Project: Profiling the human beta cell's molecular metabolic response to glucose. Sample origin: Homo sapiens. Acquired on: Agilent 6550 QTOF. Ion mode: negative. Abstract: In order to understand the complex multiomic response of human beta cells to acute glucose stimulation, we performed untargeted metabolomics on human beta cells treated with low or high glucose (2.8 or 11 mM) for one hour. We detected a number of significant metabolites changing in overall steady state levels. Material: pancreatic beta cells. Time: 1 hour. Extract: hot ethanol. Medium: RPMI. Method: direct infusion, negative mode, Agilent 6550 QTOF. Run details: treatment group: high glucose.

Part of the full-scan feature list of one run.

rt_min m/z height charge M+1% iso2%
0.58 146.046 5.8e4 - - -
0.58 489.019 5.7e4 - - -
0.58 427.025 5.3e4 - - -
0.58 639.107 5.3e4 - - -
0.58 770.558 5.3e4 1 51 -
0.58 800.566 5.3e4 1 55 -
0.58 740.524 5.1e4 - - -
0.58 764.520 5.0e4 1 43 -
0.58 996.667 5.0e4 - - -
0.58 721.565 4.8e4 1 50 -
0.58 180.934 4.8e4 - - -
0.58 773.531 4.7e4 - - -
0.58 665.123 4.7e4 - - -
0.58 828.589 4.5e4 1 50 -
0.58 168.028 4.3e4 - - -
0.58 716.522 4.3e4 - - -
0.58 840.569 4.1e4 - - -
0.58 243.048 4.0e4 - - -
0.58 172.036 3.9e4 - - -
0.58 883.534 3.9e4 1 69 -
0.58 681.095 3.9e4 - - -
0.58 536.503 3.9e4 - - -
0.58 161.045 3.8e4 - - -
0.58 214.048 3.7e4 - - -
0.58 222.923 3.7e4 - - -
0.58 494.193 3.6e4 - - -
0.58 1022.683 3.6e4 - - -
0.58 994.652 3.5e4 - - -
0.58 207.081 3.5e4 - - -
0.58 133.014 3.5e4 - - -
0.58 838.553 3.5e4 - - -
0.58 707.111 3.5e4 - - -
0.58 815.210 3.4e4 - - -
0.58 241.091 3.4e4 - - -
0.58 864.567 3.3e4 - - -
0.58 193.065 3.3e4 - - -
0.58 700.527 3.1e4 - - -
0.58 331.094 3.0e4 - - -
0.58 746.511 3.0e4 - - -
0.58 860.535 2.9e4 - - -
0.58 866.584 2.8e4 - - -
0.58 857.518 2.8e4 1 63 -
0.58 599.115 2.8e4 - - -
0.58 859.531 2.8e4 - - -
0.58 132.030 2.8e4 - - -
0.58 687.543 2.7e4 - - -
0.58 153.869 2.7e4 - - -
0.58 747.516 2.6e4 - - -
0.58 255.171 2.6e4 - - -
0.58 714.506 2.4e4 - - -
0.58 790.533 2.3e4 - - -
0.58 904.539 2.3e4 - - -
0.58 154.012 2.2e4 - - -
0.58 786.526 2.2e4 - - -
0.58 726.542 2.2e4 - - -
0.58 835.530 2.2e4 - - -
0.58 469.013 2.1e4 - - -
0.58 219.081 2.1e4 - - -
0.58 834.522 2.1e4 - - -
0.58 85.029 2.0e4 - - -
0.58 775.605 2.0e4 - - -
0.58 718.536 1.9e4 - - -
0.58 480.309 1.7e4 - - -
0.58 145.062 1.6e4 - - -
0.58 305.077 1.6e4 - - -
0.58 680.574 1.4e4 - - -
0.59 612.344 1.1e6 1 41 12
0.59 191.020 3.9e5 1 7 -
0.59 174.041 2.3e5 1 8 -
0.59 396.226 1.5e5 1 25 -
0.59 513.145 1.4e5 1 21 18
0.59 421.015 1.3e5 1 10 28
0.59 555.130 1.1e5 1 20 40
0.59 463.003 8.7e4 - - -
0.59 818.545 7.8e4 1 49 -
0.59 504.991 7.5e4 - - -
0.59 197.808 5.9e4 - - -
0.59 111.009 5.8e4 - - -
0.59 401.009 5.8e4 - - -
0.59 195.811 4.7e4 - - -
0.59 531.007 4.5e4 - - -
0.59 359.020 4.3e4 - - -
0.59 438.214 4.0e4 - - -
0.59 160.842 3.9e4 - - -
0.59 723.084 3.8e4 - - -
0.59 442.997 3.6e4 - - -
0.59 588.968 3.6e4 - - -
0.59 179.840 3.5e4 - - -
0.59 317.033 3.5e4 - - -
0.59 89.024 3.4e4 - - -
0.59 162.839 3.4e4 - - -
0.59 181.837 3.4e4 - - -
0.59 655.078 3.0e4 - - -
0.59 842.548 2.7e4 - - -
0.59 739.055 2.5e4 - - -
0.59 465.000 2.4e4 - - -
0.59 130.051 2.4e4 - - -
0.59 836.536 2.3e4 - - -
0.59 572.995 2.3e4 - - -
0.59 697.066 2.3e4 - - -
0.59 765.072 2.2e4 - - -
0.59 59.014 2.1e4 - - -
0.59 403.005 1.9e4 - - -
0.59 511.001 1.8e4 - - -
0.59 902.523 1.7e4 - - -
0.60 237.182 6.8e5 - - -
0.60 283.264 6.0e5 1 22 -
0.60 337.038 2.0e5 1 13 33
0.60 785.473 1.7e5 1 48 39
0.60 794.546 1.4e5 1 45 -
0.60 379.027 1.4e5 - - -
0.60 792.533 9.9e4 1 48 -
0.60 737.535 6.0e4 1 48 40
0.60 546.980 5.5e4 - - -
0.60 816.531 4.9e4 1 52 -
0.60 381.024 4.0e4 - - -
0.60 218.103 3.2e4 - - -
0.60 265.147 2.8e4 - - -
0.60 484.985 2.6e4 - - -
0.60 454.185 2.2e4 - - -
0.60 195.051 2.2e4 - - -
0.60 526.974 2.0e4 - - -
0.60 672.944 2.0e4 - - -
0.60 755.025 1.8e4 - - -
0.60 500.957 1.8e4 - - -
0.60 847.645 1.6e4 - - -
0.60 781.043 1.6e4 - - -
0.60 699.063 1.5e4 - - -
0.60 683.592 1.4e4 - - -
0.60 606.936 1.4e4 - - -
0.61 410.223 1.4e6 - - -
0.61 215.033 8.9e5 1 9 39
0.61 298.943 8.7e5 1 6 6
0.61 412.219 8.2e5 1 26 4
0.61 411.225 6.3e5 - - -
0.61 377.085 3.7e5 1 13 33
0.61 353.009 1.6e5 1 10 64
0.61 435.957 1.5e5 - - -
0.61 390.239 1.4e5 1 24 -
0.61 249.080 9.7e4 - - -
0.61 394.997 8.8e4 - - -
0.61 572.480 8.4e4 1 38 34
0.61 613.089 7.3e4 - - -
0.61 135.045 6.1e4 - - -
0.61 124.007 6.0e4 - - -
0.61 520.962 6.0e4 - - -
0.61 286.900 5.9e4 - - -
0.61 454.953 5.8e4 - - -
0.61 396.994 5.6e4 - - -
0.61 844.561 5.5e4 1 51 -
0.61 438.982 5.3e4 - - -
0.61 354.904 5.0e4 - - -
0.61 480.970 4.9e4 - - -
0.61 454.852 4.9e4 - - -
0.61 437.239 4.8e4 - - -
0.61 412.864 4.6e4 - - -
0.61 536.933 4.4e4 - - -
0.61 386.848 4.2e4 - - -
0.61 538.930 3.7e4 - - -
0.61 234.864 3.5e4 - - -
0.61 671.048 3.2e4 - - -
0.61 76.957 3.1e4 - - -
0.61 552.904 3.1e4 - - -
0.61 570.871 2.9e4 - - -
0.61 368.982 2.9e4 - - -
0.61 311.168 2.8e4 - - -
0.61 596.788 2.8e4 - - -
0.61 528.882 2.7e4 - - -
0.61 416.980 2.5e4 - - -
0.61 402.819 2.5e4 - - -
0.61 325.184 2.4e4 - - -
0.61 204.921 2.3e4 - - -
0.61 362.827 2.3e4 - - -
0.61 580.816 2.2e4 - - -
0.61 88.040 2.2e4 - - -
0.61 199.038 2.2e4 - - -
0.61 357.002 2.0e4 - - -
0.61 620.911 2.0e4 - - -
0.61 662.899 1.9e4 - - -
0.61 423.140 1.9e4 - - -
0.61 484.899 1.8e4 - - -
0.61 325.252 1.8e4 - - -
0.61 496.840 1.8e4 - - -
0.61 418.976 1.6e4 - - -
0.61 132.900 1.6e4 - - -
0.61 573.178 1.6e4 - - -
0.61 168.989 1.5e4 - - -
0.61 568.962 1.5e4 - - -
0.61 713.037 1.4e4 - - -
0.61 361.017 1.4e4 - - -
0.62 295.051 1.2e6 1 15 51
0.62 92.928 3.9e5 - - -
0.62 94.925 2.7e5 - - -
0.62 955.971 1.9e5 1 21 33
0.62 311.024 1.8e5 1 10 41
0.62 436.985 9.1e4 - - -
0.62 410.967 9.0e4 - - -
0.62 412.964 8.7e4 - - -
0.62 470.923 6.9e4 - - -
0.62 571.164 6.5e4 1 32 -
